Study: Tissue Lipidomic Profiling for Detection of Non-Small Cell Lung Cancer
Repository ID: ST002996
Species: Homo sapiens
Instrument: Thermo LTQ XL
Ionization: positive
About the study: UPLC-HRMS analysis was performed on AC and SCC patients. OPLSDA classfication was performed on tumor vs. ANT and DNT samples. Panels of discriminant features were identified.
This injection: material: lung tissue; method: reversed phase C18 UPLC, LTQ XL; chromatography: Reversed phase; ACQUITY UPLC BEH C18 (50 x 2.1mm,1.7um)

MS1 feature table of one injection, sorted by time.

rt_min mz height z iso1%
16.62 832.7444 4.7e3 1 62
16.62 1471.9710 4.6e3 1 79
16.62 688.6227 4.3e3 - -
16.64 102.5346 6.3e4 - -
16.64 1024.8417 3.8e4 1 64
16.64 1493.0373 3.1e4 - -
16.64 858.7643 3.0e4 1 43
16.64 884.7798 1.8e4 1 45
16.64 105.5369 1.8e4 - -
16.64 806.7445 4.2e3 1 52
16.67 142.0435 1.8e4 - -
16.67 1025.8650 8.4e3 1 45
16.67 1143.3742 5.3e3 1 95
16.67 1142.3727 4.3e3 - -
16.69 102.6462 4.1e4 - -
16.69 108.3162 1.3e4 - -
16.69 1449.9946 1.0e4 - -
16.69 927.7474 8.2e3 1 58
16.69 108.4276 6.6e3 - -
16.69 923.7570 4.8e3 - -
16.71 1494.0407 2.5e4 - -
16.73 1312.1868 1.9e4 - -
16.73 1496.0421 4.7e3 1 35
16.76 794.7323 3.1e4 1 35
16.76 768.7125 1.2e4 1 51
16.76 768.7274 6.7e3 1 35
16.76 849.7723 5.5e3 - -
16.76 851.7177 4.9e3 1 63
16.78 873.7297 5.5e3 - -
16.78 1026.8765 4.5e3 1 99
16.78 919.7212 4.1e3 1 46
16.80 877.7349 2.6e4 1 48
16.80 100.0909 2.6e4 - -
16.80 903.7490 1.8e4 1 58
16.80 1026.8536 8.5e3 1 72
16.80 899.7548 4.8e3 1 46
16.82 873.8185 1.6e4 1 21
16.82 899.8329 1.2e4 - -
16.82 1452.0088 6.7e3 1 54
16.85 872.8167 1.6e4 1 44
16.85 927.8332 5.3e3 - -
16.85 910.7924 4.7e3 1 58
16.85 384.3618 4.2e3 - -
16.87 1052.8693 4.2e3 1 85
16.89 151.4717 1.1e4 - -
16.91 163.0056 4.7e3 - -
16.91 898.7477 4.1e3 - -
16.94 834.7645 5.0e4 1 36
16.94 105.6493 2.2e4 - -
16.94 105.7609 1.3e4 - -
16.94 163.2293 8.4e3 - -
16.94 782.7277 5.7e3 1 53
16.94 742.6682 4.7e3 - -
16.94 1444.0215 4.5e3 1 40
16.94 223.1518 4.3e3 - -
16.96 886.7975 6.1e4 1 37
16.96 1495.0541 2.4e4 1 70
16.96 808.7450 1.2e4 1 44
16.96 742.6531 5.8e3 1 72
16.96 1003.8797 4.9e3 - -
16.96 108.5400 4.9e3 - -
16.96 1389.2265 4.4e3 1 99
16.98 102.7587 5.2e4 - -
16.98 717.6456 4.9e4 1 10
16.98 102.8702 3.3e4 - -
16.98 1002.8551 1.5e4 1 71
16.98 929.7625 9.4e3 1 56
16.98 1028.8693 7.8e3 1 51
16.98 912.8077 6.8e3 1 58
16.98 906.7908 4.9e3 1 55
17.00 1339.2140 1.0e4 - -
17.00 880.7764 5.0e3 - -
17.00 1341.2212 4.3e3 - -
17.03 1425.4128 4.2e4 1 125
17.03 1424.4126 2.4e4 - -
17.03 1430.4140 4.6e3 1 50
17.03 1320.1697 4.2e3 - -
17.07 879.7492 1.8e4 1 52
17.07 1017.9442 1.7e4 1 64
17.07 797.7489 1.2e4 1 29
17.07 386.3815 1.1e4 1 13
17.07 667.6543 9.8e3 - -
17.07 649.5994 9.0e3 1 39
17.07 1018.9673 8.9e3 - -
17.07 367.3397 7.5e3 - -
17.07 900.8507 7.3e3 1 65
17.07 848.8174 5.8e3 1 42
17.07 879.7671 5.5e3 - -
17.09 796.7514 4.9e4 1 18
17.09 1017.9655 6.6e3 - -
17.09 851.8060 4.5e3 - -
17.12 100.2035 4.6e4 - -
17.12 100.3150 1.3e4 - -
17.12 853.7318 5.6e3 1 57
17.12 901.8650 4.2e3 - -
17.14 905.7629 8.7e3 1 55
17.16 1341.2374 6.1e4 1 108
17.16 102.9826 2.9e4 - -
17.16 1344.2381 5.3e3 - -
17.18 1367.2523 3.9e4 1 106
17.18 1393.2635 1.7e4 1 112
17.18 976.8588 5.5e3 - -
17.21 105.8734 1.2e4 - -
17.21 1497.0647 7.6e3 1 74
17.21 1419.2753 6.6e3 1 91
17.21 105.9848 6.4e3 - -
17.21 1004.8901 4.4e3 1 67
17.23 888.8125 5.6e4 1 36
17.23 1498.4260 4.8e4 - -
17.23 836.7793 3.4e4 1 40
17.23 1469.0354 3.3e4 1 63
17.23 1467.0212 2.6e4 1 82
17.23 873.7966 4.9e3 - -
17.23 811.7775 4.9e3 - -
17.25 978.8560 2.6e4 1 64
17.25 810.7601 1.4e4 1 40
17.25 914.8231 7.4e3 1 64
17.25 1495.0488 7.4e3 - -
17.25 1004.8691 6.9e3 1 72
17.25 908.8085 6.6e3 1 62
17.25 1493.0303 4.3e3 1 68
17.25 770.6844 4.0e3 1 65
17.27 103.0941 1.7e4 - -
17.27 931.7767 7.2e3 1 59
17.30 882.7936 8.0e3 1 61
17.32 910.8276 4.8e3 1 70
17.34 881.7648 2.3e4 1 52
17.34 907.7786 1.3e4 1 60
17.34 903.8687 4.9e3 - -
17.34 881.7811 4.8e3 - -
17.34 897.7367 4.6e3 1 42
17.36 100.4273 4.0e4 - -
17.36 100.5388 1.1e4 - -
17.36 855.7486 1.1e4 1 49
17.36 884.8132 4.0e3 1 48
17.41 1302.2223 2.2e4 1 72
17.41 386.3809 1.0e4 - -
17.41 103.2065 1.0e4 - -
17.41 1019.9570 8.0e3 1 98
17.41 1019.9797 6.7e3 1 67
17.41 103.3181 4.9e3 - -
17.43 205.0880 5.3e4 - -
17.43 1345.2639 4.7e4 1 98
17.43 146.5860 3.0e4 - -
17.43 146.6974 2.9e4 - -
17.43 695.6585 2.2e4 1 13
17.43 146.8088 1.1e4 - -
17.43 149.0246 1.1e4 - -
17.43 1324.1976 7.4e3 1 95
17.43 1276.2106 5.6e3 1 99
17.45 1293.2356 4.9e4 1 100
17.45 1317.2322 9.2e3 1 85
17.45 980.8691 7.1e3 1 67
17.45 121.1211 6.6e3 - -
17.48 954.8562 2.5e4 1 58
17.48 860.8122 1.4e4 1 62
17.48 1371.2779 1.1e4 1 114
17.48 860.8275 7.2e3 1 54
17.50 864.8089 2.5e4 1 44
17.50 890.8232 1.4e4 1 58
17.50 1397.2995 9.4e3 1 129
17.50 834.7947 5.8e3 1 70
17.50 834.8113 5.0e3 1 53
17.50 838.8068 5.0e3 1 54
17.50 886.8269 5.0e3 1 50
17.52 838.7900 8.9e3 1 60
17.52 875.8109 6.2e3 - -
17.52 891.8426 4.6e3 1 34
17.52 865.8273 4.4e3 - -
17.52 916.8371 4.3e3 1 54
17.57 912.8422 4.2e3 1 51
17.59 121.1209 8.1e3 - -
17.61 930.8574 5.0e4 1 43
17.61 956.8685 9.1e3 1 69
17.63 100.5397 2.1e4 - -
17.63 100.6512 1.1e4 - -
17.63 883.7767 8.7e3 1 44
17.63 909.7914 7.5e3 1 64
17.63 982.8837 5.4e3 1 62
17.63 909.8091 5.3e3 - -
17.66 121.1212 8.0e3 - -
17.66 883.7939 4.7e3 - -
17.73 862.8400 6.5e3 1 75
17.75 149.0244 9.4e3 - -
17.75 862.8270 9.2e3 1 70
17.75 836.8112 7.6e3 1 75
17.75 748.6996 6.0e3 1 40
17.77 174.1616 5.7e4 - -
17.77 116.1441 4.7e4 - -
17.79 774.7179 2.2e4 1 38
17.82 774.7273 8.0e3 1 65
17.86 149.0244 9.1e3 - -
17.86 932.8695 8.0e3 1 67
17.86 984.8997 4.0e3 1 74
17.88 906.8550 2.1e4 1 48
17.91 122.1264 4.2e4 - -
17.93 880.8383 1.4e4 - -
